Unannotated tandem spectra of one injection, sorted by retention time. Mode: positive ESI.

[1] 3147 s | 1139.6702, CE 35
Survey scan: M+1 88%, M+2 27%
m/z (Th)  Int.
1081.522  1.000
1121.569  0.382

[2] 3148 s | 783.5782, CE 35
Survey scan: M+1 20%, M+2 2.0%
m/z (Th)  Int.
333.264  0.070
502.320  1.000
503.275  0.287
518.539  0.061
520.286  0.291
521.174  0.334
558.741  0.142
723.649  0.060
724.382  0.060
761.631  0.047
765.136  0.152

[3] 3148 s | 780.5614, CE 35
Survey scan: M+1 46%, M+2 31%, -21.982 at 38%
m/z (Th)  Int.
334.019  0.087
338.819  0.077
455.537  0.213
464.225  0.077
500.366  0.843
502.256  1.000
518.580  0.081
520.408  0.725
548.142  0.249
581.972  0.090
595.361  0.046
597.380  0.424
601.700  0.092
605.661  0.090
623.366  0.063
627.768  0.054
657.180  0.105
697.475  0.072
721.544  0.500
748.055  0.144
749.620  0.048
762.555  0.068

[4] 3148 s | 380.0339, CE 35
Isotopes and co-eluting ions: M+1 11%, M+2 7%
m/z (Th)  Int.
311.915  1.000

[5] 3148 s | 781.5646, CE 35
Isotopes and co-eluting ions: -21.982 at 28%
m/z (Th)  Int.
307.349  0.085
341.124  0.092
457.224  0.073
500.308  0.343
501.407  0.394
502.222  0.494
503.298  0.127
518.432  0.112
520.875  0.181
521.704  0.087
548.656  1.000
555.506  0.116
565.257  0.076
570.480  0.066
578.953  0.130
598.679  0.155
599.502  0.106
602.632  0.137
619.496  0.224
654.205  0.130
683.652  0.087
721.373  0.099
722.459  0.593
723.695  0.122
737.148  0.164
758.074  0.140
763.133  0.098
763.858  0.160

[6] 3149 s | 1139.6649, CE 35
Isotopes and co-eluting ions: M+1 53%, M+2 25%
m/z (Th)  Int.
1010.612  0.041
1081.557  1.000
1121.536  0.402

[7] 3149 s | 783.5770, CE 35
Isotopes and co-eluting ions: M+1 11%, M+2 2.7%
m/z (Th)  Int.
319.300  0.123
408.323  0.042
443.198  0.072
444.209  0.076
478.308  0.068
500.330  0.069
502.602  1.000
503.416  0.280
519.738  0.186
520.403  0.065
521.168  0.105
559.110  0.219
599.586  0.075
644.178  0.049
737.134  0.204
765.785  0.042
767.180  0.040

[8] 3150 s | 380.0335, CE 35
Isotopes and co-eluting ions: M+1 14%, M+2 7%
m/z (Th)  Int.
311.907  1.000

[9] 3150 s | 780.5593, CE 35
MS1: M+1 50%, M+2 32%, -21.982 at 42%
m/z (Th)  Int.
231.071  0.078
309.385  0.084
340.195  0.072
393.778  0.162
458.844  0.084
500.563  0.069
502.332  1.000
503.091  0.089
518.018  0.188
520.271  0.233
541.117  0.078
542.896  0.134
548.091  0.952
550.409  0.126
577.518  0.074
582.385  0.183
597.611  0.132
639.316  0.220
642.411  0.111
663.378  0.085
697.370  0.096
721.398  0.391
727.260  0.068
737.546  0.083
744.210  0.087
756.519  0.122
762.103  0.094
762.805  0.142

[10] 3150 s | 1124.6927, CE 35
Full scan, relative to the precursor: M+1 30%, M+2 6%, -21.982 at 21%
m/z (Th)  Int.
995.529  0.063
1065.587  0.475
1066.585  1.000
1096.583  0.042
1105.711  0.126
1106.640  0.236

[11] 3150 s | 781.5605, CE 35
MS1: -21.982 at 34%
m/z (Th)  Int.
308.951  0.120
323.142  0.086
395.325  0.092
453.303  0.141
455.517  0.074
499.230  0.173
500.374  0.357
501.378  0.436
502.331  1.000
518.145  0.277
519.440  0.117
520.399  0.326
521.439  0.262
529.069  0.282
548.469  0.750
576.838  0.093
598.723  0.184
619.804  0.198
671.692  0.360
683.475  0.200
698.596  0.390
721.879  0.441
722.591  0.259
738.225  0.101
759.627  0.325
761.626  0.072
763.493  0.086
771.272  0.225

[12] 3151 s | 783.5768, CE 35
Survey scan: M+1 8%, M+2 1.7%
m/z (Th)  Int.
455.259  0.053
462.209  0.206
502.470  0.817
503.489  1.000
505.497  0.046
519.366  0.153
520.360  0.181
521.283  0.452
541.441  0.047
547.872  0.093
553.552  0.145
573.642  0.106
614.346  0.157
624.135  0.149
641.316  0.047
643.652  0.161
728.324  0.102
737.722  0.234
764.838  0.143
767.516  0.056

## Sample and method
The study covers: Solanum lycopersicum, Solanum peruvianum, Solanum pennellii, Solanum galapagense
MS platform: LTQ-FT (Thermo Fisher Scientific)
Run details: cultivar: Furikoma; organism: Solanum lycopersicum; tissue: fruit
Project: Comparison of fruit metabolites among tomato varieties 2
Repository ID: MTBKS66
